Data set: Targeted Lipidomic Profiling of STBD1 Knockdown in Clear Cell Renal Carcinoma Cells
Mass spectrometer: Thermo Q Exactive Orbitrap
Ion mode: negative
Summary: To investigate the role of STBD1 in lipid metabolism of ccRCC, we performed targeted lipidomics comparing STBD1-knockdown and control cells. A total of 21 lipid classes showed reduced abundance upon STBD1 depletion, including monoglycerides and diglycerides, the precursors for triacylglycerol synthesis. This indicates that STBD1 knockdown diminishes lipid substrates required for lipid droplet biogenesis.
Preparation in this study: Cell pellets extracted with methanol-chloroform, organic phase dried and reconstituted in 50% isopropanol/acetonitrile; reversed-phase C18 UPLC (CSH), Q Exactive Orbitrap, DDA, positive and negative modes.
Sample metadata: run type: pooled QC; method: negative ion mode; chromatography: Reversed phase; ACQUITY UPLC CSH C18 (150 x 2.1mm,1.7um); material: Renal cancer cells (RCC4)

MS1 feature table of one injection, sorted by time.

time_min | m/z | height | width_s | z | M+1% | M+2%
7.05 | 411.2210 | 1.0e5 | 6 | - | - | -
7.05 | 519.4202 | 8.0e4 | 7 | - | - | -
7.05 | 949.5127 | 5.2e4 | 10 | 1 | 53 | -
7.05 | 806.4984 | 4.7e4 | 8 | - | - | -
7.05 | 685.5297 | 4.2e4 | 10 | 1 | 50 | -
7.05 | 456.2190 | 3.7e4 | 6 | - | - | -
7.05 | 1017.5003 | 3.7e4 | 8 | - | - | -
7.05 | 871.4952 | 2.6e4 | 8 | - | - | -
7.05 | 662.4764 | 2.3e4 | 6 | - | - | -
7.05 | 810.5276 | 2.0e4 | 8 | - | - | -
7.05 | 315.8336 | 2.0e4 | 36 | - | - | -
7.05 | 1085.4894 | 1.9e4 | 8 | - | - | -
7.05 | 598.8543 | 1.7e4 | 24 | - | - | -
7.05 | 1265.9810 | 1.7e4 | 27 | - | - | -
7.05 | 631.4865 | 1.6e4 | 6 | - | - | -
7.07 | 543.4382 | 1.9e5 | 7 | - | - | -
7.07 | 544.4427 | 1.1e5 | 7 | - | - | -
7.07 | 640.4254 | 1.0e5 | 7 | 1 | 64 | -
7.07 | 1221.7086 | 8.0e4 | 7 | 1 | 80 | -
7.07 | 562.3665 | 7.3e4 | 7 | - | - | -
7.07 | 848.5453 | 6.6e4 | 20 | 1 | 55 | -
7.07 | 560.3684 | 5.8e4 | 7 | - | - | -
7.07 | 604.4716 | 5.2e4 | 8 | - | - | -
7.07 | 1289.6971 | 4.5e4 | 7 | - | - | -
7.07 | 594.4354 | 4.3e4 | 7 | - | - | -
7.07 | 972.5878 | 2.1e4 | 7 | - | - | -
7.07 | 469.9131 | 1.9e4 | 28 | - | - | -
7.07 | 891.4772 | 1.7e4 | 11 | - | - | -
7.07 | 303.1453 | 1.7e4 | 24 | - | - | -
7.10 | 925.5068 | 1.3e5 | 8 | 1 | 45 | -
7.10 | 655.4223 | 9.9e4 | 6 | - | - | -
7.10 | 993.4944 | 6.4e4 | 6 | - | - | -
7.10 | 614.5005 | 5.0e4 | 6 | - | - | -
7.10 | 1061.4823 | 3.4e4 | 6 | - | - | -
7.10 | 898.5616 | 2.9e4 | 13 | - | - | -
7.10 | 1037.4845 | 2.3e4 | 13 | - | - | -
7.10 | 213.0766 | 1.7e4 | 44 | - | - | -
7.13 | 771.5186 | 1.9e5 | 23 | 1 | 51 | 16
7.13 | 901.5076 | 6.1e4 | 15 | 1 | 48 | -
7.13 | 760.5496 | 3.3e4 | 7 | - | - | -
